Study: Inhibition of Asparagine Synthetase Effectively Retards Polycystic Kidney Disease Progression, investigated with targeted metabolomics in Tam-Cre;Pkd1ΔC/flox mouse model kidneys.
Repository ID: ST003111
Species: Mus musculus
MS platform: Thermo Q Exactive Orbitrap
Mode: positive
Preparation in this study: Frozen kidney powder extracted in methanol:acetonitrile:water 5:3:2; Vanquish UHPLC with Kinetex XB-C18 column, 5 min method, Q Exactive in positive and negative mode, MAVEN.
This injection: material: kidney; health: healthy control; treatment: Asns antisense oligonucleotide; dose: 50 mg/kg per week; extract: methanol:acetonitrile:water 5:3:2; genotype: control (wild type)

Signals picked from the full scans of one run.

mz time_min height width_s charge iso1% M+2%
90.007 0.02 3.4e5 30 - - -
100.012 0.03 9.4e5 1 - - -
68.993 0.03 6.3e5 1 - - -
100.011 0.04 8.8e5 5 1 12 -
113.029 0.04 8.9e4 3 - - -
97.515 0.04 2.0e6 4 1 4 -
118.528 0.04 1.2e6 3 - - -
119.029 0.04 1.3e5 15 - - -
328.915 0.05 2.6e5 8 - - -
156.991 0.05 1.9e5 4 - - -
87.004 0.06 1.7e6 4 - - -
68.993 0.06 7.3e5 4 - - -
115.964 0.06 3.2e5 3 - - -
99.014 0.06 2.2e6 34 - - -
118.528 0.06 1.2e6 8 - - -
90.507 0.06 7.1e5 5 - - -
98.016 0.06 1.1e5 4 - - -
143.959 0.07 1.8e5 5 - - -
105.520 0.07 4.0e5 3 - - -
97.969 0.07 9.3e4 11 - - -
111.020 0.08 2.4e6 5 - - -
112.520 0.08 1.1e5 4 - - -
113.029 0.08 1.0e5 2 - - -
77.999 0.08 1.3e6 29 - - -
156.991 0.08 1.9e5 8 - - -
97.515 0.09 1.8e6 6 - - -
74.096 0.09 8.2e5 2 - - -
105.520 0.11 4.1e5 8 - - -
113.029 0.12 9.3e4 5 - - -
111.020 0.12 2.2e6 11 - - -
158.003 0.13 4.3e5 3 - - -
100.011 0.13 7.5e5 2 - - -
112.018 0.13 7.0e5 1 - - -
98.016 0.14 9.4e4 5 - - -
68.993 0.15 5.4e5 4 - - -
74.096 0.16 8.0e5 16 - - -
115.964 0.16 2.9e5 8 - - -
90.507 0.17 6.9e5 2 - - -
91.007 0.17 1.7e5 1 - - -
101.012 0.17 1.0e5 7 - - -
112.528 0.19 9.0e5 13 - - -
184.986 0.19 8.2e5 3 - - -
143.959 0.19 1.5e5 13 - - -
113.029 0.19 8.9e4 3 - - -
90.507 0.19 6.3e5 1 - - -
68.993 0.20 5.1e5 3 - - -
186.956 0.21 5.2e5 5 - - -
118.528 0.22 1.0e6 3 - - -
98.016 0.22 9.6e4 4 - - -
97.515 0.23 1.5e6 13 - - -
68.993 0.23 4.8e5 3 - - -
100.014 0.23 1.9e5 2 - - -
170.985 0.24 1.3e5 23 - - -
158.961 0.24 1.7e6 3 - - -
115.964 0.25 3.2e5 2 - - -
68.993 0.27 5.5e5 1 - - -
186.956 0.28 6.1e5 4 - - -
100.014 0.28 2.1e5 1 - - -
115.964 0.28 2.9e5 5 - - -
119.029 0.28 1.1e5 10 - - -
112.018 0.29 8.2e5 9 - - -
158.003 0.29 4.4e5 8 - - -
113.030 0.30 1.0e5 5 - - -
149.956 0.30 9.9e4 24 - - -
118.528 0.31 1.0e6 11 - - -
90.507 0.31 6.1e5 3 - - -
119.086 0.31 5.5e5 8 - - -
68.993 0.32 4.6e5 2 - - -
98.016 0.32 8.8e4 4 - - -
186.956 0.32 6.2e5 3 1 6 -
161.970 0.32 1.3e5 2 - - -
105.520 0.33 3.1e5 23 - - -
98.014 0.33 1.0e5 2 - - -
156.991 0.34 1.8e5 23 - - -
90.526 0.35 1.0e6 14 - - -
68.993 0.36 5.1e5 2 - - -
121.065 0.36 3.7e5 6 - - -
101.012 0.36 9.9e4 2 - - -
90.507 0.37 5.6e5 2 - - -
100.014 0.37 2.3e5 2 - - -
186.956 0.39 6.4e5 4 - - -
74.096 0.39 5.7e5 8 - - -
172.956 0.39 4.7e5 7 - - -
68.993 0.39 4.9e5 2 - - -
88.509 0.39 8.0e5 10 - - -
98.016 0.39 8.7e4 10 - - -
113.030 0.39 8.6e4 2 - - -
90.507 0.40 6.1e5 4 - - -
115.964 0.40 2.8e5 4 - - -
112.018 0.40 7.4e5 2 - - -
184.986 0.42 6.9e5 2 - - -
145.050 0.42 2.3e5 1 - - -
101.012 0.42 9.1e4 4 - - -
97.515 0.43 1.5e6 5 - - -
100.014 0.43 1.6e5 1 - - -
112.520 0.43 8.9e4 3 - - -
115.964 0.43 2.5e5 1 - - -
115.964 0.45 2.5e5 2 - - -
143.959 0.45 1.3e5 6 - - -
68.993 0.45 5.4e5 3 - - -
303.884 0.45 1.0e5 25 - - -
158.961 0.46 2.0e6 12 - - -
184.986 0.46 7.4e5 6 - - -
118.528 0.47 9.1e5 3 - - -
145.050 0.47 2.5e5 5 - - -
121.065 0.47 4.0e5 10 - - -
143.959 0.48 1.4e5 4 - - -
90.507 0.48 6.5e5 4 - - -
172.956 0.48 4.8e5 6 - - -
236.939 0.48 9.7e4 18 - - -
111.020 0.48 1.9e6 8 1 2 -
88.509 0.48 7.8e5 5 - - -
68.993 0.48 5.0e5 5 - - -
158.003 0.49 4.9e5 11 - - -
100.014 0.49 1.8e5 3 - - -
118.528 0.51 9.6e5 2 - - -
158.003 0.52 4.8e5 4 - - -
131.974 0.53 9.8e5 12 - - -
186.956 0.53 7.1e5 5 - - -
119.086 0.53 5.4e5 17 - - -
100.014 0.53 2.0e5 6 - - -
143.959 0.53 1.4e5 5 - - -
98.016 0.53 9.5e4 4 - - -
115.964 0.54 2.6e5 5 - - -
101.012 0.54 8.4e4 6 - - -
118.528 0.54 9.1e5 5 - - -
184.986 0.54 6.9e5 4 - - -
199.988 0.54 2.2e5 9 - - -
97.515 0.55 1.5e6 6 1 3 -
112.528 0.56 7.8e5 3 - - -
90.507 0.56 4.7e5 1 - - -
158.961 0.56 2.1e6 8 1 5 -
154.990 0.56 2.1e6 7 - - -
131.974 0.56 1.0e6 2 - - -
88.509 0.56 7.8e5 4 - - -
186.981 0.56 3.0e5 6 - - -
74.032 0.57 7.5e5 1 - - -
91.006 0.57 2.7e5 4 - - -
161.970 0.57 1.2e5 5 - - -
74.531 0.57 1.1e6 1 - - -
100.011 0.57 9.7e5 8 - - -
255.939 0.58 9.5e5 2 1 14 16
296.965 0.58 2.2e5 2 - - -
124.041 0.58 2.2e5 2 - - -
102.115 0.58 1.8e5 2 - - -
93.602 0.58 1.7e5 2 - - -
233.618 0.58 1.3e5 2 - - -
85.089 0.58 1.2e5 2 - - -
103.050 0.58 1.1e5 2 - - -
139.527 0.58 9.4e4 2 - - -
192.124 0.58 9.1e4 2 - - -
110.009 0.58 2.2e6 2 1 3 14
95.044 0.58 2.0e6 2 - - -
123.040 0.58 2.0e6 2 1 10 14
102.553 0.58 1.9e6 2 - - -
94.546 0.58 1.7e6 2 - - -
96.553 0.58 1.6e6 2 - - -
152.036 0.58 1.3e6 2 1 9 5
94.547 0.58 1.0e6 2 - - -
265.016 0.58 6.6e5 2 1 19 26
169.046 0.58 5.0e5 2 - - -
273.950 0.58 3.9e5 2 1 13 -
84.038 0.58 3.6e5 2 - - -
82.014 0.58 3.5e5 2 1 12 17
141.051 0.58 3.5e5 2 1 15 22
91.045 0.58 3.5e5 2 - - -
111.010 0.58 2.9e5 2 - - -
168.051 0.58 2.1e5 2 - - -
272.942 0.58 1.9e5 2 - - -
65.073 0.58 1.9e5 2 - - -
82.039 0.58 1.6e5 2 - - -
244.947 0.58 1.6e5 2 - - -
126.595 0.58 1.6e5 2 - - -
251.160 0.58 1.5e5 2 - - -
170.041 0.58 1.4e5 2 - - -
250.961 0.58 1.4e5 2 - - -
112.087 0.58 1.3e5 3 - - -
165.051 0.58 1.1e5 2 - - -
103.543 0.58 1.0e5 2 - - -
225.987 0.58 8.8e4 2 - - -
109.561 0.58 8.8e4 2 - - -
74.531 0.59 1.6e6 2 - - -
74.032 0.59 1.3e6 2 - - -
242.000 0.59 9.3e5 2 1 21 30
149.597 0.59 6.3e5 2 - - -
100.025 0.59 6.2e5 2 1 11 17
91.543 0.59 5.6e5 2 - - -
129.020 0.59 4.7e5 2 1 10 -
71.529 0.59 3.6e5 2 - - -
129.139 0.59 3.0e5 3 - - -
139.098 0.59 2.5e5 3 - - -
408.689 0.59 2.1e5 2 2 45 -
97.053 0.59 1.7e5 2 - - -
85.045 0.59 1.6e5 2 - - -
168.444 0.59 1.4e5 2 - - -
95.546 0.59 1.4e5 2 - - -
150.099 0.59 1.1e5 2 - - -
280.119 0.59 9.7e4 1 - - -
218.984 0.59 8.3e4 2 - - -
74.033 0.59 7.2e5 1 - - -
89.545 0.59 6.4e5 2 - - -
215.103 0.59 4.0e5 2 2 19 -
72.028 0.59 3.9e5 2 - - -
92.040 0.59 2.8e5 2 - - -
103.552 0.59 2.3e5 2 - - -
103.053 0.59 2.2e5 1 - - -
97.552 0.59 1.8e5 3 - - -
103.055 0.59 1.4e5 1 - - -
75.032 0.59 1.1e5 2 - - -
97.055 0.59 1.1e5 2 - - -
118.035 0.59 1.1e5 2 - - -
90.045 0.59 9.2e4 2 - - -
109.579 0.59 9.1e4 2 - - -
79.018 0.60 7.1e5 2 - - -
298.097 0.60 6.6e5 1 - - -
70.013 0.60 5.2e5 1 - - -
314.104 0.60 4.1e5 1 - - -
84.081 0.60 2.9e5 2 - - -
325.089 0.60 2.6e5 1 - - -
91.028 0.60 2.1e5 2 - - -
163.084 0.60 2.1e5 1 - - -
110.542 0.60 2.0e5 1 - - -
112.112 0.60 1.6e5 3 - - -
198.087 0.60 1.1e5 1 - - -
71.531 0.60 1.1e5 2 - - -
218.150 0.60 9.7e4 1 - - -
204.585 0.60 9.6e4 1 - - -
204.134 0.60 9.4e4 2 - - -
342.139 0.60 8.5e4 1 - - -
309.166 0.60 1.6e6 1 1 12 -
81.521 0.60 1.3e6 2 - - -
121.069 0.60 1.1e6 2 - - -
125.986 0.60 8.8e5 2 - - -
102.034 0.60 7.7e5 1 - - -
126.103 0.60 6.2e5 3 - - -
130.086 0.60 6.1e5 2 - - -
123.594 0.60 5.7e5 3 - - -
212.103 0.60 4.8e5 2 - - -
114.061 0.60 4.7e5 1 - - -
167.013 0.60 4.5e5 1 - - -
133.097 0.60 3.6e5 1 - - -
99.531 0.60 3.3e5 2 - - -
143.997 0.60 2.9e5 1 - - -
325.161 0.60 2.7e5 1 - - -
241.129 0.60 2.5e5 2 - - -
72.081 0.60 2.4e5 2 - - -
227.114 0.60 1.8e5 1 - - -
163.108 0.60 1.6e5 1 - - -
239.967 0.60 1.4e5 1 - - -
161.128 0.60 1.3e5 3 - - -
104.542 0.60 1.3e5 2 - - -
200.076 0.60 1.3e5 1 - - -
202.629 0.60 1.2e5 2 - - -
627.201 0.60 1.2e5 1 - - -
160.181 0.60 1.1e5 3 - - -
271.916 0.60 9.8e4 1 - - -
174.118 0.60 9.5e4 2 - - -
156.077 0.61 1.7e6 2 1 7 -
203.223 0.61 1.6e6 2 1 9 -
88.023 0.61 1.2e5 2 - - -
159.149 0.61 1.1e5 1 - - -
272.944 0.61 1.4e6 1 1 12 15
204.957 0.61 9.6e5 1 - - -
340.932 0.61 7.3e5 1 - - -
408.919 0.61 6.2e5 2 1 15 -
288.918 0.61 4.5e5 2 - - -
220.934 0.61 3.5e5 1 - - -
169.095 0.61 3.1e5 2 - - -
176.122 0.61 1.8e5 3 - - -
89.108 0.61 1.7e5 2 - - -
152.947 0.61 1.3e5 1 - - -
331.147 0.61 1.2e5 2 - - -
304.894 0.62 7.2e5 2 - - -
191.077 0.62 5.1e5 2 - - -
440.869 0.62 4.8e5 2 - - -
476.907 0.62 4.7e5 1 - - -
372.882 0.62 4.1e5 2 - - -
544.894 0.62 3.8e5 1 - - -
424.893 0.62 3.3e5 1 - - -
236.907 0.62 3.2e5 2 - - -
508.856 0.62 3.1e5 2 - - -
492.881 0.62 2.8e5 1 - - -
356.905 0.62 2.8e5 1 - - -
612.882 0.62 2.7e5 1 - - -
288.922 0.62 2.5e5 2 - - -
298.187 0.62 2.5e5 4 - - -
576.844 0.62 2.3e5 2 - - -
560.869 0.62 2.2e5 1 - - -
712.819 0.62 2.2e5 2 - - -
388.856 0.62 2.2e5 2 - - -
696.843 0.62 2.1e5 1 - - -
644.831 0.62 2.0e5 2 - - -
628.856 0.62 1.9e5 1 - - -
748.857 0.62 1.6e5 1 - - -
764.831 0.62 1.5e5 1 - - -
780.806 0.62 1.5e5 2 - - -
832.819 0.62 1.3e5 1 - - -
848.793 0.62 1.3e5 1 - - -
106.951 0.62 1.6e6 1 - - -
170.092 0.62 5.3e5 3 - - -
320.868 0.62 3.4e5 2 - - -
158.165 0.62 2.7e5 2 - - -
456.843 0.62 2.4e5 2 - - -
524.831 0.62 1.8e5 2 - - -
728.793 0.62 1.5e5 1 - - -
833.784 0.62 1.2e5 1 - - -
796.781 0.62 1.1e5 1 - - -
174.160 0.62 1.1e5 1 - - -
157.170 0.62 1.1e5 3 - - -
783.817 0.62 9.4e4 2 - - -
353.129 0.62 8.8e4 1 - - -
838.839 0.62 7.8e5 2 - - -
906.826 0.62 4.5e5 1 - - -
676.857 0.62 3.8e5 2 - - -
710.851 0.62 3.7e5 1 - - -
246.181 0.62 3.2e5 2 - - -
178.059 0.62 3.0e5 2 - - -
642.863 0.62 3.0e5 2 - - -
200.041 0.62 2.4e5 2 - - -
778.838 0.62 2.4e5 2 - - -
812.832 0.62 2.1e5 1 - - -
135.003 0.62 1.8e5 2 - - -
365.193 0.62 1.8e5 3 - - -
592.818 0.62 1.7e5 2 - - -
803.300 0.62 1.7e5 1 - - -
207.051 0.62 1.6e5 2 - - -
787.327 0.62 1.5e5 1 - - -
974.814 0.62 1.4e5 1 - - -
715.830 0.62 1.3e5 2 - - -
668.870 0.62 1.3e5 1 - - -
799.789 0.62 1.2e5 1 - - -
791.802 0.62 1.2e5 1 - - -
210.158 0.62 1.1e5 1 - - -
270.978 0.62 1.1e5 2 - - -
139.048 0.62 9.3e4 2 - - -
192.074 0.62 8.8e4 1 - - -
175.119 0.63 2.4e6 4 - - -
634.876 0.63 2.2e6 2 1 10 -
786.825 0.63 2.1e6 2 1 16 8
702.864 0.63 1.7e6 2 1 12 -
870.786 0.63 1.4e6 2 1 24 14
854.812 0.63 1.3e6 2 1 15 9
770.851 0.63 1.2e6 2 1 12 9
692.831 0.63 9.5e5 2 1 22 -
700.818 0.63 8.9e5 2 1 37 -
726.824 0.63 8.7e5 1 1 29 -
922.800 0.63 8.0e5 2 1 22 -
938.774 0.63 7.9e5 2 - - -
742.799 0.63 7.8e5 1 1 38 -
768.805 0.63 7.5e5 2 1 47 -
760.818 0.63 6.8e5 2 1 36 -
794.812 0.63 6.1e5 1 1 49 -
828.806 0.63 5.9e5 1 1 30 -
684.844 0.63 5.8e5 2 - - -
836.793 0.63 5.5e5 2 1 41 -
752.831 0.63 5.3e5 1 - - -
810.786 0.63 5.3e5 1 1 48 -
205.155 0.63 4.6e5 2 - - -
878.773 0.63 4.0e5 1 1 51 -
862.799 0.63 4.0e5 2 - - -
632.830 0.63 3.9e5 1 1 47 -
896.793 0.63 3.5e5 1 - - -
912.767 0.63 3.4e5 1 - - -
904.780 0.63 3.2e5 1 1 50 -
820.819 0.63 3.1e5 1 - - -
616.856 0.63 3.1e5 1 - - -
930.787 0.63 3.0e5 1 - - -
946.761 0.63 3.0e5 1 - - -
744.844 0.63 2.3e5 2 - - -
888.806 0.63 2.3e5 1 - - -
608.869 0.63 2.1e5 1 - - -
735.313 0.63 2.1e5 1 - - -
964.781 0.63 2.1e5 1 - - -
970.723 0.63 1.9e5 1 - - -
685.346 0.63 1.9e5 1 - - -
727.326 0.63 1.9e5 1 2 135 -
216.015 0.63 1.8e5 2 - - -
693.332 0.63 1.8e5 1 2 118 -
795.314 0.63 1.7e5 1 - - -
72.317 0.63 1.7e5 1 - - -
590.850 0.63 1.7e5 1 - - -
846.825 0.63 1.7e5 1 - - -
845.282 0.63 1.6e5 1 - - -
343.025 0.63 1.6e5 1 - - -
660.805 0.63 1.5e5 2 - - -
79.871 0.63 1.5e5 1 - - -
972.768 0.63 1.4e5 1 - - -
956.794 0.63 1.4e5 1 - - -
829.307 0.63 1.3e5 1 2 135 -
336.016 0.63 1.2e5 2 - - -
753.333 0.63 1.1e5 1 - - -
122.058 0.63 1.1e5 2 - - -
70.542 0.63 1.0e5 1 - - -
195.063 0.63 9.0e4 2 - - -
190.912 0.63 2.3e6 2 - - -
802.799 0.63 2.1e6 2 1 20 11
274.873 0.63 1.9e6 2 - - -
425.215 0.63 1.9e6 3 1 22 -
478.836 0.63 1.7e6 1 - - -
682.798 0.63 1.5e6 1 1 17 18
